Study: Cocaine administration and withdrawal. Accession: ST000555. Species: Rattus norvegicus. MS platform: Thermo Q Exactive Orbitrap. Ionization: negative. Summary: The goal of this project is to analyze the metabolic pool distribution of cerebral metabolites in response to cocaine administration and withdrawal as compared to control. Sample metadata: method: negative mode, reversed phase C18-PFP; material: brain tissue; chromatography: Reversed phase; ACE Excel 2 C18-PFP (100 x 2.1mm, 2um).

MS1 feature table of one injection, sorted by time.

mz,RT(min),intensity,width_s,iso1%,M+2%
389.1,1.50,9.7e3,2,-,-
224.1,1.50,9.4e3,2,-,-
394.1,1.50,8.7e3,2,-,-
243.2,1.51,3.5e4,2,24,-
221.2,1.51,3.0e4,2,-,-
440.2,1.51,1.9e4,2,24,-
465.2,1.51,1.3e4,2,34,-
886.8,1.51,6.4e3,2,81,-
438.2,1.52,5.8e3,2,-,-
324.1,1.52,3.1e4,2,19,-
167.0,1.52,2.9e4,2,15,-
350.1,1.52,2.5e4,5,22,22
289.2,1.52,1.3e4,2,-,-
219.1,1.52,1.2e4,2,-,-
629.0,1.52,1.1e4,2,33,-
622.0,1.53,2.8e4,2,27,13
475.2,1.53,8.9e3,2,-,-
419.2,1.53,8.8e3,2,-,-
302.1,1.53,7.6e3,3,-,-
530.8,1.53,7.3e3,2,41,-
700.2,1.53,6.3e3,4,-,-
301.2,1.53,6.3e3,2,-,-
259.2,1.54,1.6e4,2,-,-
274.1,1.54,1.3e4,3,-,-
229.1,1.54,5.7e3,2,-,-
206.1,1.55,2.2e4,2,12,-
257.2,1.55,2.2e4,2,-,-
612.1,1.55,1.8e4,2,-,-
476.2,1.55,1.7e4,2,35,-
679.9,1.55,1.4e4,2,64,-
228.2,1.55,7.8e3,3,-,-
665.1,1.55,6.7e3,3,37,-
882.0,1.55,6.7e3,3,-,-
606.0,1.55,6.4e3,3,34,-
567.2,1.56,1.9e4,2,36,12
503.1,1.56,1.5e4,2,22,-
627.1,1.56,1.4e4,2,-,-
451.0,1.56,1.1e4,1,-,-
294.2,1.56,9.1e3,2,30,-
972.3,1.56,7.1e3,3,-,-
620.1,1.56,6.4e3,2,60,-
711.2,1.56,5.7e3,2,-,-
833.1,1.56,5.7e3,4,-,-
835.1,1.56,2.0e4,3,24,11
444.3,1.56,1.4e4,2,-,-
712.1,1.56,1.0e4,2,-,-
675.3,1.56,1.0e4,2,28,-
736.1,1.56,9.4e3,2,-,-
719.2,1.56,5.7e3,4,-,-
330.1,1.57,2.5e4,2,22,-
801.5,1.57,8.5e3,4,-,-
303.1,1.57,6.2e3,3,-,-
633.1,1.57,6.0e3,2,-,-
802.2,1.58,3.0e4,2,-,-
542.9,1.58,2.6e4,1,44,-
597.9,1.58,1.6e4,2,42,-
208.1,1.58,1.4e4,2,-,-
550.9,1.58,8.9e3,2,38,-
865.7,1.58,8.8e3,2,-,-
244.2,1.58,6.7e3,2,-,-
420.2,1.59,2.0e4,2,-,-
859.0,1.59,1.5e4,2,35,-
834.9,1.59,1.1e4,4,-,-
264.1,1.59,9.0e3,2,-,-
567.1,1.59,2.3e4,2,33,-
591.3,1.59,1.4e4,3,57,-
393.1,1.59,1.3e4,2,-,-
229.1,1.59,1.2e4,2,-,-
712.9,1.59,1.0e4,2,25,-
372.2,1.60,3.5e4,2,23,-
369.2,1.60,3.0e4,2,23,-
761.1,1.60,2.9e4,2,34,-
753.0,1.60,1.4e4,2,51,-
378.2,1.60,1.0e4,2,-,-
809.9,1.60,7.0e3,1,-,-
934.9,1.61,1.1e4,2,-,-
435.1,1.62,1.5e4,4,-,-
979.8,1.62,6.0e3,3,30,-
288.1,1.62,5.9e3,2,-,-
243.2,1.62,5.9e3,2,-,-
155.0,1.62,5.7e3,2,-,-
259.2,1.62,2.4e4,2,15,-
825.0,1.62,2.1e4,2,21,-
316.2,1.62,2.1e4,3,-,-
330.1,1.62,1.5e4,2,-,-
895.9,1.62,1.3e4,1,51,27
881.9,1.62,1.2e4,2,47,15
663.0,1.62,1.1e4,3,53,-
126.0,1.62,9.5e3,2,-,-
770.0,1.62,9.1e3,1,37,-
373.9,1.62,6.2e3,2,-,-
383.2,1.64,2.3e4,2,18,-
434.2,1.64,1.2e4,9,-,-
134.1,1.64,1.1e4,2,-,-
341.1,1.64,7.5e3,2,29,-
447.3,1.64,6.2e3,3,-,-
301.2,1.64,5.8e3,2,-,-
453.2,1.64,5.7e3,6,-,-
251.2,1.65,2.0e4,2,-,-
393.1,1.65,1.3e4,2,-,-
